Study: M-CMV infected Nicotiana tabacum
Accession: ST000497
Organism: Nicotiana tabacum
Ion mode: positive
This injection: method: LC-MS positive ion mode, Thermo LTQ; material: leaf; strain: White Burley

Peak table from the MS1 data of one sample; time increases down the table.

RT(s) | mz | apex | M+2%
193 | 455.0 | 6.2e5 | 4
193 | 704.2 | 5.5e5 | 9
193 | 239.1 | 3.6e5 | -
193 | 449.7 | 3.2e5 | -
193 | 726.4 | 6.3e4 | -
193 | 217.1 | 1.2e6 | 2
193 | 139.1 | 9.6e4 | -
193 | 703.7 | 8.9e4 | -
195 | 188.2 | 1.6e5 | -
195 | 210.1 | 7.3e4 | -
196 | 266.1 | 3.5e5 | -
196 | 271.2 | 7.4e4 | -
196 | 172.2 | 9.9e4 | -
196 | 520.4 | 7.1e4 | -
198 | 236.0 | 2.4e6 | 2
198 | 241.1 | 2.7e5 | 4
198 | 218.9 | 1.4e5 | -
198 | 159.1 | 1.3e5 | -
199 | 374.1 | 8.0e4 | -
200 | 321.1 | 2.8e5 | -
200 | 337.9 | 1.2e5 | -
200 | 343.2 | 1.1e5 | 8
201 | 688.3 | 1.5e5 | 12
201 | 704.2 | 7.2e5 | 5
201 | 726.5 | 1.2e5 | 7
203 | 321.1 | 2.3e5 | 4
205 | 473.5 | 3.6e5 | 7
206 | 718.1 | 9.2e4 | 14
207 | 151.1 | 1.4e6 | 3
208 | 150.1 | 1.5e5 | -
208 | 197.1 | 9.3e4 | -
208 | 214.0 | 7.4e4 | -
208 | 192.1 | 6.8e4 | -
212 | 95.6 | 3.0e5 | -
212 | 305.2 | 7.0e4 | -
212 | 389.4 | 8.5e5 | -
212 | 390.3 | 4.5e5 | 7
213 | 388.5 | 1.3e5 | -
214 | 218.3 | 1.1e6 | -
215 | 166.1 | 1.0e5 | -
215 | 612.1 | 6.6e4 | -
215 | 447.1 | 6.4e4 | -
216 | 199.0 | 6.1e6 | 2
216 | 182.1 | 1.7e6 | 3
216 | 204.1 | 1.0e6 | -
216 | 382.9 | 7.1e5 | -
216 | 384.0 | 3.7e5 | 8
216 | 378.8 | 2.3e5 | -
216 | 361.9 | 7.2e4 | 20
216 | 233.0 | 6.4e4 | -
216 | 198.0 | 2.0e7 | -
216 | 181.2 | 6.2e6 | -
216 | 203.1 | 3.5e6 | -
216 | 135.1 | 6.9e5 | -
216 | 151.1 | 3.4e5 | -
216 | 377.8 | 3.3e5 | -
216 | 136.1 | 1.8e5 | -
216 | 377.1 | 1.8e5 | -
216 | 360.8 | 1.5e5 | -
216 | 415.2 | 6.7e4 | -
216 | 331.3 | 6.5e4 | -
216 | 197.2 | 2.7e6 | -
216 | 180.2 | 9.8e5 | -
216 | 202.1 | 3.2e5 | -
216 | 382.2 | 2.0e5 | -
216 | 179.2 | 1.5e5 | -
216 | 446.0 | 1.1e5 | -
216 | 611.0 | 9.1e4 | -
217 | 134.2 | 8.0e4 | -
217 | 96.1 | 1.2e6 | -
217 | 196.2 | 4.1e5 | -
218 | 262.3 | 5.4e5 | 2
219 | 174.2 | 7.1e4 | -
222 | 823.3 | 8.7e4 | 10
222 | 306.3 | 7.1e4 | 10
224 | 370.5 | 6.8e4 | -
225 | 371.1 | 5.3e5 | 4
225 | 393.3 | 3.0e5 | 5
225 | 387.9 | 2.1e5 | -
226 | 522.3 | 3.1e5 | -
226 | 523.4 | 2.7e5 | 12
226 | 521.5 | 7.2e4 | -
229 | 316.1 | 9.2e4 | 15
229 | 95.6 | 3.1e5 | -
229 | 151.1 | 2.7e5 | -
230 | 150.1 | 8.2e5 | -
230 | 167.0 | 1.5e5 | -
230 | 172.1 | 8.1e4 | -
230 | 299.1 | 7.9e4 | -
230 | 149.2 | 7.2e4 | -
230 | 180.0 | 3.2e5 | -
232 | 378.1 | 8.2e4 | -
232 | 377.1 | 7.1e4 | -
232 | 254.1 | 1.0e5 | -
232 | 387.9 | 7.2e4 | -
232 | 388.1 | 8.0e4 | -
234 | 473.9 | 8.6e5 | -
234 | 457.1 | 5.6e5 | 5
234 | 479.3 | 3.5e5 | 6
235 | 373.1 | 2.1e5 | 5
